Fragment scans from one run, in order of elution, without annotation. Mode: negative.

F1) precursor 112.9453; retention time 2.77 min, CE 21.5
strong (>30%): 68.9942

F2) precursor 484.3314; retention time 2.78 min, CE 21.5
strong (>30%): 69.0798 69.0840 287.2861 484.3309
medium (5-30%): 196.0371
weak (<5%): 65.0481 121.9963 200.1021 298.3672 327.9962

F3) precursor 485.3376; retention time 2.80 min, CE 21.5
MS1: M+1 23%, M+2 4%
strong (>30%): 288.2925 485.3377
medium (5-30%): 196.0373
weak (<5%): 53.9275 214.0478

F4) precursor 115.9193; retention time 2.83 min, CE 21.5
strong (>30%): 115.9193
medium (5-30%): 99.9243

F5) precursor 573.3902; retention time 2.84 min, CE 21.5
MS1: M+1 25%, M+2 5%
strong (>30%): 513.3688
medium (5-30%): 57.0422 288.2925
weak (<5%): 224.0683

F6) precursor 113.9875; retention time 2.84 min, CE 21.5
strong (>30%): 68.9942 69.9976
medium (5-30%): 62.9171 97.9298 113.9876

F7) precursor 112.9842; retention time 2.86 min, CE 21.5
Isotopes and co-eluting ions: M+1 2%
strong (>30%): 68.9942
medium (5-30%): 112.9841
weak (<5%): 70.9559

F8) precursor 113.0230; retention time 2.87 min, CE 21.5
strong (>30%): 68.9942
weak (<5%): 69.8261

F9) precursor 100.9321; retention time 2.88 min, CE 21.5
strong (>30%): 100.9321
weak (<5%): 83.9293

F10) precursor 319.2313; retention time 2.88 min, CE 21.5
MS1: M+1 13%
strong (>30%): 319.2315
medium (5-30%): 112.9837
weak (<5%): 122.9427 135.9321 144.1803 146.1814 167.8842 305.8809

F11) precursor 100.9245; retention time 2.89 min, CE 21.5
strong (>30%): 100.9245
weak (<5%): 57.0561 59.9961 69.9173

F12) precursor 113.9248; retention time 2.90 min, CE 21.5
strong (>30%): 68.9942 69.9975 113.9249
medium (5-30%): 97.9298

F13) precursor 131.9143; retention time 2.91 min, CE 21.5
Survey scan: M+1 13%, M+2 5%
strong (>30%): 115.9193
medium (5-30%): 99.9242 100.9321
weak (<5%): 78.0002 123.0861

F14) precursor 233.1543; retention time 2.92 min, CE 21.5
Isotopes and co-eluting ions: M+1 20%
strong (>30%): 233.1543
weak (<5%): 152.0459 188.9423 213.8613

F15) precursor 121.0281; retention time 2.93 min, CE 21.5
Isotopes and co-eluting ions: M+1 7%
strong (>30%): 121.0281
medium (5-30%): 71.2262 71.2295
weak (<5%): 53.5395 58.2656 101.0704

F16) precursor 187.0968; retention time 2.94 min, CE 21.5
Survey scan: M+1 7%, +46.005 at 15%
strong (>30%): 69.0568 125.0957 187.0968
medium (5-30%): 97.9299 98.9379 99.9242 113.9249 142.8972 142.9270 143.8985 158.8925
weak (<5%): 50.0624 91.8964 128.0053 170.8026

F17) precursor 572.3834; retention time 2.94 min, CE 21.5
strong (>30%): 512.3622
medium (5-30%): 56.9302 71.0433 71.0464 287.2863 513.3686

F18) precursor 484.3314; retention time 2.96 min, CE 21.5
strong (>30%): 287.2865 484.3312
medium (5-30%): 196.0371 288.2952
weak (<5%): 84.0713 350.9236

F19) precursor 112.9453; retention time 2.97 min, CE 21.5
strong (>30%): 68.9942
weak (<5%): 69.1721 69.1764

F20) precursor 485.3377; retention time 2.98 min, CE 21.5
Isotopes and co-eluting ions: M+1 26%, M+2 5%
strong (>30%): 288.2925 485.3376
medium (5-30%): 53.9276 196.0372
weak (<5%): 214.0481

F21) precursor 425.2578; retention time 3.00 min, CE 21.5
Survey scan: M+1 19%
strong (>30%): 425.2578
medium (5-30%): 71.2277 71.2313
weak (<5%): 68.5936 73.2752 77.8354 206.4200 256.9720 277.7273

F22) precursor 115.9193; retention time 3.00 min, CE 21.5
strong (>30%): 115.9193
medium (5-30%): 99.9243

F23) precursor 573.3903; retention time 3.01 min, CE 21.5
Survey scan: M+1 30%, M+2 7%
strong (>30%): 513.3688
medium (5-30%): 57.0422 288.2925
weak (<5%): 224.0691

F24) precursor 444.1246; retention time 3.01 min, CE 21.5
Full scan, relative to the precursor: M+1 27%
strong (>30%): 99.9240 115.9196 144.9222 399.1272
medium (5-30%): 55.9956 57.8972 88.9298 93.9596 194.2399 220.8658 317.1351 381.6610

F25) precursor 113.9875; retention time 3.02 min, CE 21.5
strong (>30%): 68.9942 69.9976
medium (5-30%): 55.8963 70.8776 95.9233 97.9299 102.9222 113.9876

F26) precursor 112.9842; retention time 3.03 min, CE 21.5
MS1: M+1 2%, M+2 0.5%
strong (>30%): 68.9942
medium (5-30%): 112.9842
weak (<5%): 70.6381

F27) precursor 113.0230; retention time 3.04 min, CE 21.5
strong (>30%): 68.9942

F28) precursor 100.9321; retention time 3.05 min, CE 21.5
strong (>30%): 100.9321
weak (<5%): 55.0651 57.9255

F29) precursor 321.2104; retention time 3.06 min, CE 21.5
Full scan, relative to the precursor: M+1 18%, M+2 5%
strong (>30%): 321.2104
weak (<5%): 96.9596

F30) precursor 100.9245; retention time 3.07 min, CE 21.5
strong (>30%): 100.9245
weak (<5%): 74.9999

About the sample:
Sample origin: Solanum lycopersicum
MS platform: Thermo Q Exactive Plus Orbitrap
Study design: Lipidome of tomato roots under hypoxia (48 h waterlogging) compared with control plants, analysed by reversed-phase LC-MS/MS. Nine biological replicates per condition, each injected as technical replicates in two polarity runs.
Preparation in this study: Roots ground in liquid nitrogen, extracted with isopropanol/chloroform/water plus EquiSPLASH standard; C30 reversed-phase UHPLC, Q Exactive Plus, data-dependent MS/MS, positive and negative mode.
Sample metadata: strain: Moneymaker; extract: isopropanol/chloroform/methanol lipid extraction; material: roots; method: C30 reversed phase, negative mode; treatment: control (no waterlogging)
Title: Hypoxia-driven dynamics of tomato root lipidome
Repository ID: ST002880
